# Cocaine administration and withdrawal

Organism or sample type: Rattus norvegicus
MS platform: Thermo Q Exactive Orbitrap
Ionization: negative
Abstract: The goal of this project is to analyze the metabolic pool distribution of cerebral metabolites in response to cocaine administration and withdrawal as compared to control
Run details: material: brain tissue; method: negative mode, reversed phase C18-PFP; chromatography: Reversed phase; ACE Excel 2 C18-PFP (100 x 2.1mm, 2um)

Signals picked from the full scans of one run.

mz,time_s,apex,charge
854.6,314,8.5e3,-
916.2,314,8.5e3,-
580.7,314,8.4e3,-
550.3,314,8.1e3,-
970.8,314,7.9e3,-
921.6,314,7.2e3,-
642.7,314,6.8e3,-
539.3,314,5.5e3,-
441.3,314,4.3e4,1
238.3,314,3.2e4,-
435.2,314,3.2e4,-
581.2,314,2.7e4,-
658.8,314,2.3e4,-
473.3,314,2.1e4,-
497.2,314,2.1e4,-
546.8,314,1.8e4,-
981.6,314,1.7e4,-
93.0,314,1.7e4,-
692.5,314,1.7e4,1
436.4,314,1.6e4,-
604.7,314,1.4e4,-
717.7,314,1.3e4,-
969.0,314,1.3e4,-
113.0,314,1.3e4,-
364.2,314,1.1e4,-
913.4,314,1.1e4,-
322.3,314,1.1e4,-
790.4,314,1.0e4,-
522.4,314,9.4e3,-
85.0,314,9.4e3,-
670.4,314,9.0e3,-
566.4,314,7.5e3,-
965.5,314,7.4e3,-
588.1,314,7.3e3,-
290.2,314,6.6e3,-
753.2,314,6.4e3,-
730.4,314,6.3e3,-
462.2,315,4.1e4,-
428.6,315,3.9e4,-
687.5,315,3.7e4,1
440.0,315,3.7e4,-
426.1,315,3.6e4,-
415.2,315,3.2e4,-
889.0,315,2.5e4,-
480.2,315,1.7e4,-
479.3,315,1.5e4,-
949.5,315,1.2e4,-
414.2,315,1.1e4,-
207.1,315,1.1e4,-
362.1,315,1.1e4,-
86.9,315,1.1e4,-
141.2,315,1.0e4,-
489.3,315,9.8e3,-
725.6,315,9.7e3,1
754.7,315,8.6e3,-
820.4,315,7.7e3,-
801.1,315,7.0e3,-
587.1,315,6.2e3,-
487.2,315,5.8e3,-
901.3,315,2.5e4,-
902.3,315,2.4e4,-
321.3,315,2.1e4,-
517.5,315,1.6e4,-
448.8,315,1.6e4,-
940.1,315,1.5e4,-
800.5,315,1.3e4,-
809.5,315,1.2e4,-
961.0,315,1.2e4,-
873.0,315,1.2e4,-
328.3,315,9.1e3,-
387.3,315,8.9e3,-
488.2,315,6.5e3,-
635.0,315,2.8e4,-
821.6,315,2.5e4,-
565.0,315,2.2e4,-
401.1,315,1.9e4,-
317.4,315,1.6e4,-
429.2,315,1.6e4,-
671.4,315,1.4e4,-
341.2,315,1.4e4,-
681.1,315,1.3e4,-
896.9,315,1.2e4,1
439.5,315,1.1e4,-
873.6,315,1.0e4,-
389.2,315,1.0e4,-
797.2,315,1.0e4,-
649.7,315,9.6e3,-
454.3,315,8.5e3,-
608.6,315,8.5e3,-
627.0,315,8.0e3,-
964.3,315,7.2e3,-
209.2,315,6.9e3,-
469.2,315,6.3e3,-
704.6,315,6.1e3,-
706.7,315,5.8e3,-
359.2,316,3.9e4,-
384.4,316,2.4e4,-
234.2,316,2.3e4,-
383.2,316,2.2e4,-
567.3,316,2.2e4,-
416.2,316,1.4e4,-
340.5,316,1.4e4,-
714.6,316,1.2e4,-
888.3,316,1.1e4,-
656.8,316,1.0e4,-
423.3,316,9.8e3,-
412.2,316,9.8e3,-
183.1,316,9.6e3,-
271.4,316,9.1e3,-
942.2,316,9.1e3,-
946.5,316,8.4e3,-
361.3,316,7.3e3,-
837.9,316,6.2e3,-
270.4,316,5.9e3,-
372.9,316,3.4e4,-
550.8,316,2.6e4,-
833.7,316,1.8e4,1
995.0,316,1.4e4,-
631.5,316,1.4e4,-
455.4,316,9.0e3,-
655.7,316,8.8e3,-
993.4,316,8.3e3,-
444.3,316,7.8e3,-
576.3,316,6.8e3,-
95.0,316,6.1e3,-
372.5,317,3.7e4,-
682.4,317,3.3e4,-
91.0,317,2.5e4,-
309.3,317,2.5e4,-
810.4,317,2.4e4,-
728.5,317,2.3e4,1
796.2,317,2.1e4,-
129.0,317,1.6e4,-
500.5,317,1.4e4,-
697.2,317,1.3e4,-
689.0,317,1.2e4,-
773.8,317,1.1e4,-
749.7,317,8.5e3,-
855.3,317,8.2e3,-
665.3,317,7.6e3,-
369.4,317,7.3e3,-
889.1,317,4.2e4,-
645.5,317,2.4e4,-
257.3,317,2.3e4,-
392.3,317,1.8e4,-
927.2,317,1.7e4,-
115.0,317,1.6e4,-
472.4,317,1.6e4,-
560.6,317,1.6e4,-
676.4,317,1.4e4,-
637.1,317,1.4e4,-
880.9,317,1.3e4,-
830.3,317,1.3e4,-
864.7,317,1.1e4,-
853.7,317,1.1e4,-
883.7,317,1.1e4,-
161.1,317,1.0e4,-
675.1,317,1.0e4,-
534.3,317,8.9e3,-
639.2,317,3.6e4,-
607.1,317,2.9e4,-
615.1,317,2.7e4,-
413.4,317,1.6e4,-
367.2,317,1.5e4,-
221.2,317,1.2e4,-
201.1,317,7.8e3,-
762.5,317,6.7e3,-
421.3,318,4.5e4,-
478.3,318,4.3e4,-
606.3,318,3.1e4,-
368.3,318,1.3e4,-
315.2,318,1.3e4,-
868.8,318,1.3e4,-
471.5,318,1.1e4,-
599.4,318,1.1e4,-
924.3,318,8.4e3,-
584.1,318,3.4e4,-
466.9,318,3.0e4,-
447.3,318,2.7e4,-
862.7,318,2.5e4,-
870.1,318,2.3e4,-
699.3,318,1.8e4,-
941.2,318,1.5e4,-
379.2,318,1.3e4,-
516.4,318,4.4e4,-
425.3,318,4.3e4,-
289.3,318,3.8e4,-
959.3,318,3.7e4,-
630.6,318,2.6e4,-
683.3,318,1.8e4,-
419.3,318,1.4e4,-
386.1,319,4.5e4,-
523.3,319,3.3e4,-
468.6,319,2.8e4,-
842.4,319,2.6e4,-
451.5,319,2.2e4,-
497.4,319,1.9e4,-
892.1,319,1.7e4,-
375.2,319,1.4e4,-
617.8,319,4.6e4,-
659.2,319,4.2e4,-
397.2,319,3.6e4,-
361.0,319,3.1e4,-
121.0,319,2.5e4,-
824.4,319,2.4e4,-
93.0,319,1.6e4,-
877.0,319,3.4e4,-
479.6,319,3.3e4,-
895.4,319,3.1e4,-
902.5,319,2.5e4,-
360.2,319,2.3e4,-
599.4,320,3.9e4,-
353.1,320,2.5e4,-
171.0,320,2.2e4,-
945.0,321,3.2e4,-
858.7,321,2.4e4,-
352.0,321,2.1e4,-
922.1,321,4.2e4,-
459.6,321,1.5e4,-
446.5,322,4.7e4,-
235.2,322,4.1e4,-
707.0,322,3.8e4,-
475.5,322,2.0e4,-
859.5,323,3.0e4,-
249.3,323,2.6e4,-
860.6,323,4.5e4,-
688.5,323,3.7e4,-
848.1,323,2.9e4,-
519.2,323,2.7e4,-
297.3,323,4.5e4,-
692.6,323,3.7e4,-
683.3,323,1.8e4,-
361.3,323,1.3e4,-
663.3,324,4.4e4,-
802.4,324,3.8e4,-
353.5,324,2.3e4,-
440.9,324,1.8e4,-
671.5,324,4.0e4,-
972.1,324,3.0e4,-
646.7,325,3.0e4,-
121.0,325,1.7e4,-
199.1,325,2.4e4,-
697.6,325,2.4e4,-
225.2,326,3.4e4,-
295.3,326,2.4e4,-
379.1,327,4.4e4,-
685.1,327,4.0e4,-
684.1,327,3.8e4,-
373.2,327,4.1e4,-
729.3,327,2.7e4,-
900.4,328,4.6e4,-
653.4,328,3.8e4,-
920.6,328,2.8e4,-
950.2,328,2.8e4,-
157.2,328,4.4e4,-
947.3,328,4.3e4,-
956.3,328,3.5e4,-
321.4,328,3.0e4,-
299.4,328,2.8e4,-
859.8,328,1.9e4,-
459.5,329,3.3e4,-
949.2,329,3.6e4,-
932.5,329,3.6e4,-
725.4,329,2.4e4,-
643.5,329,1.7e4,-
667.3,329,3.1e4,-
241.3,329,2.6e4,-
911.5,329,2.4e4,-
427.1,330,2.8e4,-
247.2,330,2.7e4,-
223.2,330,2.5e4,-
846.6,330,1.7e4,-
512.4,330,1.6e4,-
852.6,330,1.6e4,-
544.4,330,1.1e4,-
941.4,330,1.1e4,-
835.5,330,4.4e4,-
871.5,330,4.1e4,-
864.3,330,2.3e4,-
860.8,330,2.2e4,-
837.7,330,2.1e4,-
644.9,330,2.1e4,-
719.6,330,1.9e4,-
367.2,330,1.9e4,-
981.2,330,1.8e4,-
120.9,330,1.6e4,-
524.4,330,1.4e4,-
763.8,330,8.3e3,-
555.9,331,4.2e4,-
862.3,331,2.8e4,-
254.4,331,2.7e4,-
590.1,331,2.3e4,-
398.6,331,2.2e4,-
639.2,331,2.2e4,-
657.1,331,1.7e4,-
547.7,331,1.5e4,-
775.5,331,1.4e4,-
885.5,331,1.4e4,-
291.3,331,1.4e4,-
705.7,331,1.4e4,-
607.6,331,1.3e4,-
324.3,331,1.2e4,-
666.4,331,1.1e4,-
510.3,331,1.0e4,-
442.4,331,7.4e3,-
900.2,331,3.5e4,-
405.3,331,3.4e4,-
923.6,331,3.2e4,-
951.0,331,3.1e4,-
508.3,331,2.2e4,-
713.5,331,1.7e4,-
608.3,331,1.7e4,-
814.7,331,1.3e4,-
700.5,331,1.2e4,-
667.9,331,1.1e4,-
169.1,331,1.0e4,-
918.2,331,9.8e3,-
649.7,331,4.7e4,1
902.8,331,4.6e4,-
577.9,331,4.4e4,-
315.9,331,3.4e4,-
923.1,331,2.8e4,-
647.9,331,2.7e4,-
237.2,331,2.4e4,-
383.4,331,2.3e4,-
945.2,331,2.3e4,-
886.7,331,2.3e4,-
459.4,331,2.3e4,-
349.4,331,2.3e4,-
327.3,331,2.3e4,-
927.1,331,2.2e4,-
565.6,331,1.7e4,-
404.3,331,1.7e4,-
937.5,331,1.7e4,-
856.3,331,1.5e4,1
623.7,331,1.3e4,-
838.2,331,1.1e4,-
396.1,331,8.3e3,-
458.5,331,8.3e3,-
527.5,331,8.0e3,-
995.2,331,7.9e3,-
354.0,332,2.9e4,-
609.1,332,2.4e4,-
914.4,332,2.2e4,-
928.5,332,2.1e4,-
439.2,332,1.9e4,-
533.2,332,1.7e4,-
396.9,332,1.6e4,-
703.9,332,1.5e4,-
913.0,332,1.1e4,-
251.3,332,9.6e3,-
410.5,332,9.5e3,-
751.6,332,9.5e3,-
806.5,332,6.9e3,-
994.2,332,6.9e3,-
888.4,332,3.4e4,-
658.6,332,3.4e4,-
926.0,332,1.2e4,-
858.5,332,1.1e4,-
437.1,332,9.1e3,-
421.5,332,7.8e3,-
769.6,332,7.1e3,-
824.8,332,6.3e3,-
919.5,332,2.5e4,-
372.4,332,2.2e4,-
438.4,332,2.1e4,-
862.2,332,2.1e4,-
863.3,332,2.0e4,-
893.5,332,2.0e4,-
397.2,332,1.9e4,-
699.4,332,1.3e4,-
368.2,332,9.9e3,-
744.3,332,9.6e3,-
798.0,332,9.3e3,-
707.6,332,9.1e3,-
384.2,332,8.2e3,-
948.1,332,5.5e3,-
382.1,333,2.6e4,-
904.3,333,2.2e4,-
869.4,333,2.1e4,1
921.6,333,1.5e4,-
675.8,333,1.5e4,-
942.7,333,1.4e4,-
701.5,333,1.3e4,1
823.4,333,1.2e4,-
951.9,333,1.1e4,-
825.8,333,1.1e4,-
687.6,333,1.0e4,-
941.8,333,9.2e3,-
183.3,333,9.0e3,-
972.0,333,8.8e3,-
883.6,333,7.8e3,-
828.4,333,7.7e3,-
599.4,333,3.7e4,-
341.1,333,3.3e4,-
835.8,333,2.9e4,1
789.5,333,2.1e4,-
398.3,333,2.1e4,-
342.1,333,1.8e4,-
855.3,333,1.7e4,-
